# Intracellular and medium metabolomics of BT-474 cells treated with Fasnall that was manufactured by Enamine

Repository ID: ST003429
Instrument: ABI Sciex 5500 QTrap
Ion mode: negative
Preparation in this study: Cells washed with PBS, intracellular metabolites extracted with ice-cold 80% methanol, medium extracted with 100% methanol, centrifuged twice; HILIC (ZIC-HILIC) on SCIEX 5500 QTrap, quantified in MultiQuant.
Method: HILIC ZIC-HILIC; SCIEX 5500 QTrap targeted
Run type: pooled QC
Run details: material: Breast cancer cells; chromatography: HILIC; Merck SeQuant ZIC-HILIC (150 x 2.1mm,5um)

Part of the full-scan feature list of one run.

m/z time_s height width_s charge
255.230 80 5.0e4 17 -
253.217 83 5.2e3 9 -
93.035 84 5.1e4 7 -
195.045 84 1.7e4 7 -
227.202 88 1.2e4 15 -
93.035 105 4.4e6 6 -
195.045 105 2.8e6 6 -
269.249 105 1.3e4 6 -
253.217 115 2.2e3 5 -
93.035 147 3.1e5 13 -
195.045 147 2.1e5 12 -
88.052 159 4.1e5 7 -
73.030 161 9.2e4 9 -
93.035 170 1.8e3 4 -
78.960 171 3.9e2 6 -
44.998 196 1.1e6 120 -
78.960 205 2.3e2 5 -
59.014 209 7.3e5 120 -
147.045 228 1.6e6 14 -
78.960 232 1.6e2 18 -
78.960 262 4.3e2 7 -
408.011 268 2.7e2 8 -
408.011 279 4.0e2 4 -
408.011 283 3.3e2 4 -
78.960 315 2.5e2 18 -
78.960 331 6.1e2 5 -
120.012 333 2.6e4 14 -
78.960 333 3.0e2 7 -
408.011 335 2.0e2 8 -
79.957 346 2.8e3 6 -
128.035 361 4.7e3 10 -
88.040 365 3.5e4 15 -
120.012 367 3.5e4 23 -
88.040 375 4.3e4 3 -
78.960 378 4.1e2 8 -
87.009 380 3.6e3 41 -
88.040 382 1.2e5 4 -
128.035 383 1.2e6 7 -
102.056 384 4.9e6 8 -
79.957 384 2.2e4 8 -
99.009 384 2.7e3 12 -
88.040 394 1.6e6 5 -
115.004 396 5.0e5 6 -
88.040 398 2.2e6 6 -
115.004 401 2.5e5 4 -
74.007 403 8.1e2 9 -
79.957 406 1.4e3 9 -
73.033 414 1.6e4 13 -
99.009 415 2.9e3 9 -
115.004 426 8.8e3 3 -
115.004 431 8.3e3 4 -
79.957 433 1.0e3 8 -
120.012 434 5.9e5 10 -
74.007 435 1.8e5 10 -
115.004 436 8.6e3 4 -
79.957 442 1.0e3 9 -
71.014 448 4.7e3 47 -
115.004 452 1.8e4 42 -
99.009 507 3.7e3 6 -
408.011 507 6.3e1 4 -
71.014 516 5.5e4 31 -
111.009 516 1.3e4 5 -
120.012 518 4.7e3 14 -
74.007 529 1.3e3 4 -
173.009 585 3.2e3 156 -
111.009 611 1.5e4 141 -
131.083 772 3.2e6 18 -
156.078 772 2.2e5 16 -
